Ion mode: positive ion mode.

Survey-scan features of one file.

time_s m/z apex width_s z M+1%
108 184.987 1.5e2 48 - -
108 114.959 6.5e1 18 - -
108 182.964 5.2e1 56 - -
108 141.985 5.0e1 7 - -
111 171.993 2.4e2 3 - -
111 173.987 1.1e2 6 - -
113 133.978 3.1e1 5 - -
116 267.902 3.0e1 10 - -
118 507.993 5.6e2 4 1 23
118 372.118 1.9e2 4 - -
118 192.052 1.6e2 4 - -
118 160.081 9.8e1 3 - -
118 141.961 3.8e1 7 - -
119 147.049 2.2e2 3 - -
120 132.103 2.7e2 4 - -
124 186.971 9.1e1 17 - -
128 154.969 7.1e1 14 - -
131 158.005 3.1e1 40 - -
137 538.129 2.4e2 4 - -
137 540.130 4.2e1 4 - -
140 147.947 3.3e1 5 - -
141 146.063 4.5e2 4 - -
141 131.013 7.7e1 4 - -
141 101.044 6.8e1 8 - -
142 226.073 3.3e2 5 - -
143 112.016 2.9e1 6 - -
147 115.966 2.3e2 91 - -
148 117.962 1.2e2 92 - -
150 141.959 4.1e1 15 - -
151 166.087 2.1e2 4 - -
151 241.055 1.5e2 3 - -
151 120.082 1.4e2 5 - -
152 182.966 4.1e1 24 - -
152 100.078 3.0e1 9 - -
155 186.971 7.9e1 7 - -
156 158.004 3.2e1 12 - -
161 100.962 2.8e1 10 - -
162 113.967 3.7e1 34 - -
162 141.989 3.2e1 6 - -
164 114.958 3.2e1 8 - -
168 182.963 4.3e1 13 - -
169 220.085 2.7e2 3 1 14
169 188.112 2.1e2 4 - -
171 186.971 6.2e1 9 - -
172 142.992 3.5e1 4 - -
174 141.961 4.7e1 7 - -
174 113.966 3.6e1 11 - -
175 139.992 5.6e1 7 - -
177 100.961 3.1e1 79 - -
179 108.965 3.1e1 56 - -
179 141.987 2.9e1 13 - -
181 133.977 3.1e1 8 - -
182 158.964 8.6e1 104 - -
182 140.954 6.1e1 73 - -
183 141.962 4.9e1 20 - -
185 477.980 1.4e3 4 1 21
185 342.107 3.5e2 3 - -
185 480.985 1.7e2 6 - -
185 448.980 4.9e1 4 - -
188 138.980 8.9e1 79 - -
188 154.970 6.7e1 16 - -
190 158.005 3.0e1 37 - -
191 193.053 9.2e1 4 - -
191 139.989 6.7e1 20 - -
194 114.962 2.8e1 12 - -
195 140.994 7.6e1 9 - -
195 154.967 5.1e1 7 - -
196 100.510 3.1e2 79 - -
196 184.988 8.1e1 8 - -
196 186.971 7.2e1 6 - -
200 550.041 1.0e3 4 1 28
200 234.100 3.6e2 6 - -
200 308.031 3.0e2 3 - -
200 470.086 2.5e2 4 - -
200 184.118 2.2e2 3 - -
200 310.029 1.2e2 6 - -
200 379.989 1.2e2 6 - -
201 415.169 8.0e2 3 - -
201 416.165 5.0e2 3 - -
201 253.115 4.3e2 4 - -
201 254.108 3.6e2 4 - -
201 203.134 1.7e2 4 - -
201 376.992 6.5e1 4 - -
202 504.990 6.3e2 4 1 22
202 202.127 5.2e2 5 - -
202 130.066 5.0e2 4 - -
202 207.060 4.0e2 4 - -
205 133.977 2.9e1 7 - -
206 145.957 9.3e1 89 - -
206 125.967 5.0e1 21 - -
207 143.961 2.0e2 89 - -
207 114.955 3.2e1 11 - -
208 139.991 5.7e1 8 - -
208 141.963 4.3e1 7 - -
211 757.224 2.3e2 4 1 42
211 158.964 9.7e1 87 - -
213 182.965 4.8e1 48 - -
215 141.987 3.4e1 22 - -
217 140.995 7.7e1 74 - -
218 141.960 3.7e1 9 - -
219 108.963 2.8e1 20 - -
222 595.167 2.3e3 3 1 35
222 769.179 7.7e2 3 2 76
222 797.148 5.3e2 3 1 38
222 866.103 6.8e1 3 - -
223 741.225 1.6e4 4 1 21
223 433.114 1.7e3 4 1 28
223 651.088 3.7e2 5 1 30
223 794.135 1.2e2 5 - -
223 654.082 6.8e1 5 - -
223 648.082 6.4e1 4 - -
223 867.106 6.2e1 4 - -
223 419.586 5.2e1 4 - -
223 649.087 4.9e1 4 - -
223 505.030 3.4e1 3 - -
223 533.058 3.2e1 4 - -
224 142.992 3.8e1 33 - -
226 207.069 2.0e2 5 - -
228 225.079 2.5e2 3 - -
228 176.972 1.4e2 3 - -
230 182.967 4.3e1 41 - -
230 158.004 3.4e1 66 - -
231 595.170 1.8e2 6 - -
231 114.961 3.6e1 32 - -
233 140.954 6.5e1 38 - -
234 160.077 4.6e2 4 - -
236 114.965 3.9e1 10 - -
238 138.981 9.7e1 88 - -
239 140.956 7.0e1 23 - -
239 182.963 3.8e1 29 - -
240 115.966 2.3e2 90 1 9
240 125.969 3.9e1 9 - -
244 133.977 3.4e1 39 - -
246 163.042 3.6e1 7 - -
248 172.098 1.9e2 4 - -
248 1343.350 1.1e2 6 1 67
248 140.953 6.0e1 11 - -
248 156.989 3.8e1 5 - -
249 231.978 1.7e2 5 - -
249 339.003 1.7e2 3 - -
250 325.058 5.1e1 9 - -
250 421.011 3.0e1 7 - -
254 433.114 9.9e2 3 - -
254 623.121 6.8e2 3 - -
254 697.095 3.6e2 4 - -
254 624.622 2.6e2 3 - -
254 489.036 2.3e2 4 - -
254 701.090 4.5e1 4 - -
254 617.156 4.3e1 4 - -
255 595.169 1.1e4 3 1 25
255 235.181 4.1e2 6 - -
255 491.029 8.6e1 6 - -
255 287.058 8.6e1 4 - -
255 505.032 5.0e1 5 - -
255 145.052 4.7e1 3 - -
258 108.967 2.9e1 14 - -
259 140.999 6.5e1 23 - -
262 138.979 8.6e1 22 - -
262 100.960 3.4e1 18 - -
265 113.964 3.8e1 33 - -
267 182.965 4.3e1 23 - -
267 111.522 3.6e1 38 - -
270 186.972 7.6e1 9 - -
272 140.956 6.6e1 38 - -
275 579.174 1.3e4 4 1 19
275 433.111 2.8e3 4 - -
275 434.120 8.4e2 4 - -
275 530.062 5.1e2 4 - -
275 571.087 1.5e2 5 - -
275 682.108 1.1e2 4 - -
275 287.059 7.3e1 3 - -
275 703.053 3.4e1 4 - -
279 267.903 2.8e1 21 - -
282 142.991 3.8e1 12 - -
283 108.965 3.2e1 15 - -
284 140.998 7.1e1 12 - -
286 158.007 3.3e1 6 - -
287 355.125 6.8e1 7 - -
289 113.967 4.9e1 18 - -
289 147.045 4.0e1 6 - -
292 737.091 1.8e3 4 1 36
292 1078.174 1.3e3 5 - -
292 323.077 8.3e2 6 - -
292 647.129 7.7e2 4 1 31
292 341.088 6.8e2 4 - -
292 1080.173 6.4e2 4 - -
292 340.079 5.5e2 4 - -
292 394.046 4.9e2 6 - -
292 681.170 4.6e2 3 - -
292 698.196 4.0e2 3 1 36
292 353.020 4.0e2 5 1 16
292 175.041 3.2e2 4 - -
292 225.079 2.9e2 4 - -
292 438.035 2.4e2 5 - -
292 396.043 2.3e2 4 - -
292 397.017 2.2e2 4 - -
292 766.104 1.5e2 5 1 48
292 339.073 1.3e2 5 - -
292 736.093 1.2e2 5 - -
292 415.021 1.1e2 4 - -
